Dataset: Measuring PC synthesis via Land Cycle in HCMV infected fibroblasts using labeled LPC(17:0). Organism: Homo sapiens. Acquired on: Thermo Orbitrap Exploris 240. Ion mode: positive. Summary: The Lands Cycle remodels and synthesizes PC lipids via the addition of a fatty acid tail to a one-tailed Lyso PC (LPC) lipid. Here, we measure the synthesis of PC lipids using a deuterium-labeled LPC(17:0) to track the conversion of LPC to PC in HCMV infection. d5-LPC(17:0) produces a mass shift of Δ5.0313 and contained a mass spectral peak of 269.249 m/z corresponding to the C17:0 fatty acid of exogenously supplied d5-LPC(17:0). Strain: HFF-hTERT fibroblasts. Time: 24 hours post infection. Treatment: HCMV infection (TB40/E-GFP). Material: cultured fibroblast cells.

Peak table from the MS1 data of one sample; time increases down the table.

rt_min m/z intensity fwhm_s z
1.49 780.444 9.2e5 23 1
1.51 782.441 1.1e6 23 -
1.51 784.438 7.9e5 29 1
1.80 442.337 5.9e6 23 1
1.80 425.311 9.6e5 21 1
1.80 447.293 7.9e5 12 -
1.93 327.141 1.0e6 22 1
1.97 500.379 6.4e6 28 1
2.10 558.421 3.4e6 27 1
2.19 616.463 1.5e6 27 1
2.22 209.190 9.6e5 31 -
2.36 674.504 9.6e5 26 1
4.24 502.293 1.0e6 24 -
4.59 496.340 1.2e6 19 1
4.63 269.099 5.3e6 12 1
4.63 522.355 1.7e6 19 -
4.63 241.068 7.8e5 12 -
4.72 414.358 1.3e6 13 1
4.89 514.380 7.8e5 11 -
4.91 515.386 1.8e7 11 1
4.91 510.355 3.5e6 11 1
4.91 537.368 1.2e6 10 1
4.92 650.439 1.0e6 11 1
5.00 676.454 1.0e6 11 1
5.02 256.263 3.1e7 9 1
5.06 278.245 8.8e5 8 1
5.06 637.305 7.6e5 7 1
5.11 535.397 9.2e5 12 1
5.13 530.441 2.0e6 13 1
5.14 369.300 8.7e5 14 -
5.14 614.535 7.2e5 12 -
5.15 353.266 6.0e6 7 1
5.15 313.274 5.0e6 7 1
5.15 331.284 1.8e6 7 1
5.17 524.371 1.5e6 9 1
5.18 282.279 2.6e6 7 1
5.46 455.334 7.8e5 5 1
5.51 339.287 1.1e6 5 1
5.55 284.295 2.6e7 8 1
5.59 386.399 8.9e5 4 1
5.61 365.302 1.2e6 5 1
5.62 341.305 4.5e7 4 1
5.62 381.297 3.9e7 6 1
5.62 359.315 3.3e7 4 1
5.62 739.605 1.0e7 4 1
5.62 747.590 4.0e6 4 1
5.62 285.279 3.5e6 4 1
5.62 267.268 2.6e6 4 1
5.62 376.342 2.6e6 4 1
5.62 407.294 2.5e6 6 1
5.62 425.304 1.5e6 5 1
5.62 765.601 1.4e6 5 1
5.62 385.312 1.3e6 6 1
5.62 746.594 1.0e6 4 -
5.62 769.572 9.1e5 4 1
5.62 444.385 8.3e5 5 1
5.63 742.635 8.8e6 4 1
5.63 402.338 5.4e6 6 1
5.63 826.729 4.5e6 4 1
5.63 741.639 2.2e6 4 -
5.63 401.342 1.5e6 5 1
5.63 429.276 1.2e6 7 1
5.63 451.301 1.2e6 6 1
5.63 825.732 1.1e6 4 -
5.63 460.436 1.0e6 6 1
5.63 812.713 1.0e6 4 1
5.63 397.271 8.4e5 6 1
5.63 784.682 7.6e5 4 1
5.63 486.432 7.4e5 6 1
5.63 416.354 7.1e5 5 1
5.65 771.573 1.1e6 6 1
5.72 402.321 1.6e6 4 1
5.73 353.303 9.9e5 5 1
5.76 401.341 2.9e6 5 1
5.77 400.415 7.0e5 4 1
5.89 391.284 2.3e7 6 1
5.89 492.405 1.1e7 6 1
5.89 413.266 8.0e6 6 1
5.89 478.389 2.1e6 6 1
5.89 279.159 1.4e6 5 1
5.89 450.358 1.3e6 6 1
5.89 803.542 1.2e6 5 1
5.92 371.316 2.5e6 4 1
5.94 367.318 9.3e5 4 1
5.95 414.431 3.1e6 5 1
5.96 1153.719 1.3e6 4 1
5.96 1175.701 7.6e5 4 1
5.99 312.326 1.1e6 10 1
6.05 338.342 1.2e7 6 1
6.05 360.324 9.1e5 5 1
6.09 558.473 1.1e7 7 1
6.09 397.331 6.0e6 7 1
6.09 642.566 5.4e6 6 1
6.09 563.428 4.5e6 6 1
6.09 369.300 2.2e6 7 1
6.09 600.520 7.1e5 7 1
6.10 628.551 9.7e5 6 1
6.21 838.558 7.1e5 5 1
6.22 419.316 1.3e6 15 1
6.32 762.623 1.5e6 6 1
6.35 1024.677 3.1e6 4 1
6.35 1046.659 1.8e6 4 1
6.35 502.410 9.8e5 14 -
6.39 675.543 1.6e6 8 1
6.42 340.357 8.7e5 5 1
6.46 797.530 7.1e5 5 1
6.51 701.559 2.6e6 8 1
6.51 862.624 9.8e5 3 1
6.53 890.574 2.4e6 5 1
6.53 895.529 2.0e6 5 1
6.53 613.519 1.3e6 5 1
6.53 873.548 9.5e5 5 1
6.58 429.373 1.0e6 4 1
6.61 689.559 1.5e6 9 1
6.68 462.146 1.3e7 5 1
6.68 429.089 8.3e6 5 1
6.68 445.120 6.8e6 5 1
6.68 359.028 4.6e6 5 1
6.68 341.018 1.7e6 5 1
6.68 537.535 1.6e6 6 1
6.68 360.028 1.0e6 5 1
6.68 373.044 8.0e5 5 1
6.69 704.522 1.6e6 14 1
6.70 531.408 1.1e6 4 1
6.72 764.639 2.6e6 6 1
6.73 904.589 4.4e6 5 1
6.73 909.545 3.2e6 5 1
6.73 627.534 2.2e6 5 1
6.73 887.563 1.6e6 5 1
6.73 931.526 1.2e6 5 1
6.74 715.574 1.3e6 9 1
6.76 692.522 7.4e5 11 1
6.77 530.441 8.2e6 10 1
6.77 535.397 2.9e6 11 1
6.77 722.553 1.3e6 4 1
6.77 700.572 1.0e6 4 1
6.79 614.535 5.0e6 10 1
6.79 369.300 4.0e6 11 1
6.79 892.589 1.3e6 5 1
6.79 591.534 1.3e6 6 1
6.79 873.545 1.2e6 5 1
6.79 897.545 1.1e6 5 1
6.80 868.589 1.2e6 6 1
6.80 600.519 1.1e6 11 1
6.81 703.574 5.7e7 8 1
6.83 725.556 7.3e6 8 1
6.83 793.543 9.1e5 9 1
6.90 718.538 2.6e6 18 1
6.92 397.331 4.2e6 7 1
6.94 586.504 1.2e7 6 1
6.94 670.598 8.3e6 6 1
6.94 591.459 4.7e6 6 1
6.94 425.362 4.3e6 6 1
6.94 656.582 1.4e6 6 1
6.94 628.551 1.0e6 7 -
6.96 730.537 3.5e6 22 1
7.00 911.560 3.2e6 5 1
7.00 933.542 8.9e5 5 1
7.02 736.569 1.7e6 5 1
7.02 887.561 7.0e5 6 1
7.03 629.550 3.0e6 5 1
7.03 714.587 2.1e6 5 1
7.03 518.493 2.0e6 5 1
7.03 727.572 1.1e6 8 1
7.03 696.577 8.2e5 5 1
7.05 906.605 6.0e6 6 1
7.05 889.579 2.3e6 6 1
7.05 729.590 1.5e6 11 1
7.05 605.550 1.3e6 6 1
7.05 882.605 1.3e6 4 1
7.05 690.506 1.3e6 5 1
7.06 705.590 1.9e7 7 1
7.06 706.537 7.7e6 11 1
7.06 744.553 5.9e6 17 1
7.06 756.553 4.6e6 9 1
7.06 776.542 4.0e6 7 1
7.06 1237.814 1.7e6 4 1
7.06 762.527 1.5e6 6 1
7.06 836.542 1.5e6 7 1
7.06 788.542 1.4e6 6 1
7.06 838.559 1.1e6 6 1
7.06 497.358 1.0e6 5 1
7.06 781.574 1.0e6 6 -
7.07 717.590 3.2e7 6 1
7.07 369.351 1.4e6 4 1
7.07 932.620 9.0e5 5 1
7.07 865.700 8.6e5 3 1
7.09 764.521 6.9e6 4 1
7.09 752.521 4.2e6 4 1
7.09 716.522 2.9e6 5 1
7.09 737.584 2.6e6 13 -
7.10 1263.830 5.7e6 4 1
7.10 814.558 1.5e6 6 1
7.10 1285.812 1.4e6 4 1
7.10 536.503 1.2e6 7 1
7.11 740.521 2.7e6 5 1
7.11 739.572 1.6e6 10 1
7.13 732.553 4.6e7 13 1
7.13 722.511 2.4e6 6 1
7.13 744.493 8.2e5 6 1
7.14 506.493 1.1e6 4 1
7.14 920.621 8.7e5 5 1
7.18 858.620 8.4e5 4 1
7.19 806.568 3.5e6 16 -
7.19 738.586 2.1e6 6 1
7.19 790.537 1.6e6 5 1
7.19 716.603 1.5e6 4 1
7.22 704.522 2.4e6 7 1
7.22 749.584 1.3e6 11 -
7.22 726.504 8.5e5 7 1
7.24 536.165 1.5e7 3 1
7.24 720.553 7.8e6 11 1
7.24 799.600 6.1e6 11 1
7.24 794.568 4.5e6 11 1
7.24 503.107 3.7e6 4 1
7.24 766.537 3.5e6 6 1
7.24 763.600 2.7e6 15 1
7.24 807.572 1.8e6 17 -
7.24 519.139 1.5e6 4 1
7.24 788.519 1.1e6 6 1
7.24 299.062 8.7e5 4 -
7.25 758.568 3.6e7 14 1
7.25 782.568 1.1e7 11 1
7.25 725.584 2.1e6 12 1
7.25 812.540 1.8e6 16 1
7.25 787.600 1.2e6 11 1
7.26 790.558 4.2e6 18 1
7.26 834.522 7.6e5 14 1
7.28 719.605 2.1e7 9 1
7.28 741.587 2.6e6 8 1
7.28 532.509 7.4e5 4 1
7.29 770.569 2.0e6 15 1
7.29 884.636 8.4e5 4 1
7.29 761.577 7.9e5 14 -
7.30 832.584 2.1e6 11 1
7.32 753.587 7.9e5 10 1
7.33 558.472 2.6e7 6 1
7.33 642.566 1.8e7 6 1
7.33 397.331 1.4e7 6 1
7.33 563.428 7.3e6 6 1
7.33 778.537 7.1e6 5 1
7.33 369.300 4.8e6 6 1
7.33 628.551 3.6e6 6 1
7.33 600.519 2.3e6 6 1
7.33 800.519 2.2e6 5 1
7.33 579.402 1.5e6 6 1
7.33 585.483 8.2e5 6 1
7.33 640.550 7.8e5 6 1
7.33 792.551 7.4e5 6 -
7.34 775.600 1.2e6 12 -
7.36 808.584 1.0e7 14 1
7.36 731.605 6.7e6 10 1
7.36 770.508 2.2e6 5 1
7.36 730.537 2.0e6 9 1
7.37 746.569 6.3e7 12 1
7.37 751.600 2.2e7 12 -
7.37 754.537 1.1e7 5 1
7.37 748.526 5.4e6 5 1
7.37 776.519 2.9e6 5 1
7.37 736.527 8.1e5 5 1
7.40 520.509 3.0e7 5 1
7.40 538.519 1.0e7 4 1
7.40 560.501 6.7e6 5 1
7.40 639.639 3.1e6 4 1
7.40 564.515 2.0e6 4 1
7.40 502.498 1.7e6 5 1
7.40 813.615 1.7e6 14 1
7.40 665.635 1.3e6 4 1
7.40 264.268 8.4e5 5 -
7.41 724.527 1.3e7 5 1
7.41 752.603 1.0e7 12 1
7.41 746.509 3.8e6 6 1
7.41 768.490 8.9e5 6 1
7.41 1132.770 7.1e5 5 1
7.42 742.537 1.2e6 5 1
7.44 663.453 1.7e7 5 1
7.44 825.615 7.2e6 10 1
7.44 764.573 6.6e6 6 1
7.44 680.479 3.3e6 6 1
7.44 685.435 1.2e6 4 1
7.44 730.618 8.0e5 4 1
7.45 718.537 1.2e7 6 1
7.45 820.584 6.4e6 10 1
7.45 762.623 5.7e6 5 1
7.45 780.552 4.4e6 6 1
7.45 740.519 3.0e6 6 1
7.45 750.557 2.6e6 5 1
7.45 786.590 1.9e6 12 -
7.45 802.535 1.1e6 5 1
7.45 796.524 1.1e6 6 1
7.45 722.526 9.3e5 6 1
7.45 723.569 8.2e5 6 1
7.45 762.501 7.7e5 5 1
7.46 772.584 3.0e7 12 -
7.46 734.569 2.7e7 10 1
7.46 784.584 1.4e7 18 -
7.46 774.590 4.0e6 12 -
7.46 739.600 3.7e6 10 1
7.46 774.542 3.2e6 6 1
7.46 716.558 2.0e6 11 1
7.46 819.569 8.5e5 10 -
7.46 794.626 8.2e5 8 -
7.48 1265.845 2.1e6 4 1
7.48 721.645 1.4e6 9 1
7.48 1287.828 1.1e6 4 1
7.49 565.566 2.2e6 5 1
7.49 1337.866 8.3e5 4 1
7.49 790.573 7.4e5 10 -
7.50 801.615 3.5e7 10 1
7.50 796.584 2.7e7 10 1
7.50 777.615 1.5e7 11 1
7.50 773.587 1.5e7 13 -
7.50 750.542 1.0e7 6 1
7.50 785.587 7.6e6 16 -
7.50 733.621 6.4e6 9 1
7.50 772.524 3.5e6 6 1
7.50 818.566 1.6e6 10 -
7.50 1359.849 1.2e6 4 1
7.50 790.619 9.4e5 14 1
7.50 755.603 7.6e5 7 1
7.52 794.506 7.7e5 6 1
7.53 546.524 7.3e5 5 -
7.54 766.573 3.3e6 10 1
7.54 745.621 1.9e6 9 1
7.56 760.584 2.0e8 11 1
7.56 782.566 1.2e7 13 1
7.56 744.553 1.0e7 6 1
7.56 792.553 4.7e6 5 1
7.56 766.534 3.0e6 6 1
7.56 706.537 1.7e6 5 1
7.56 814.534 1.6e6 5 1
7.56 850.553 1.3e6 13 -
7.57 540.535 6.1e6 5 1
7.57 822.600 3.3e6 12 1
7.57 562.517 1.0e6 4 -
7.58 764.609 1.9e6 11 -
7.60 765.615 4.2e7 13 1
7.60 827.631 3.3e6 13 1
7.60 762.542 3.2e6 6 1
7.61 768.552 1.8e7 5 1
7.61 790.534 4.8e6 5 1
7.61 812.516 1.2e6 5 1
7.61 784.524 1.1e6 6 1
7.61 776.558 9.5e5 5 1
7.62 769.593 1.1e6 23 1
7.62 867.543 8.6e5 12 -
7.64 552.535 4.0e6 4 1
7.64 653.655 1.1e6 4 1
7.65 534.524 9.8e6 4 1
7.65 738.543 3.2e6 6 1
7.65 574.517 2.3e6 4 1
7.65 818.605 1.0e6 11 1
7.66 834.600 3.4e6 10 1
7.66 756.553 3.2e6 6 1
7.66 768.589 2.1e6 23 -
7.66 792.589 1.9e6 18 1
7.66 778.535 8.6e5 6 1
7.68 732.553 2.3e7 6 1
7.68 754.535 5.8e6 6 1
7.68 737.585 3.1e6 5 1
7.68 1108.770 1.4e6 4 1
7.68 730.574 9.0e5 11 1
7.68 591.534 8.3e5 6 1
7.68 1130.752 7.5e5 4 1
7.69 786.599 1.1e8 10 1
7.69 764.639 1.0e7 5 1
7.69 791.631 8.9e6 12 1
7.69 537.535 5.2e6 6 1
7.69 794.568 3.3e6 6 -
7.69 776.516 1.3e6 6 1
7.69 816.550 8.5e5 4 1
7.70 810.600 1.6e7 14 1
7.70 794.605 5.1e6 13 1
7.70 610.184 3.0e6 5 1
7.70 638.655 1.3e6 5 1
7.70 839.631 7.8e5 11 1
7.72 748.584 3.9e7 10 1
7.72 753.616 1.6e7 10 1
7.72 425.362 4.1e6 6 -
7.72 726.543 2.8e6 6 1
7.72 740.558 1.1e6 6 1
7.73 614.535 1.5e7 5 1
7.73 698.629 1.1e7 6 1
7.73 1134.786 5.8e6 4 1
7.73 1156.768 3.6e6 4 1
7.73 619.490 3.4e6 6 1
7.73 764.558 2.1e6 9 1
7.73 684.613 2.0e6 5 1
7.73 635.464 9.3e5 6 1
7.74 702.542 5.1e6 6 1
7.74 815.631 3.1e6 12 1
7.74 453.394 2.7e6 6 1
7.74 724.525 1.6e6 5 1
7.76 803.631 2.1e7 12 1
7.76 798.600 1.6e7 14 1
7.76 747.637 1.9e6 9 1
7.77 732.590 1.2e6 13 1
7.78 1194.817 1.1e6 5 1
7.80 774.600 1.9e8 11 1
7.80 779.631 1.4e8 11 1
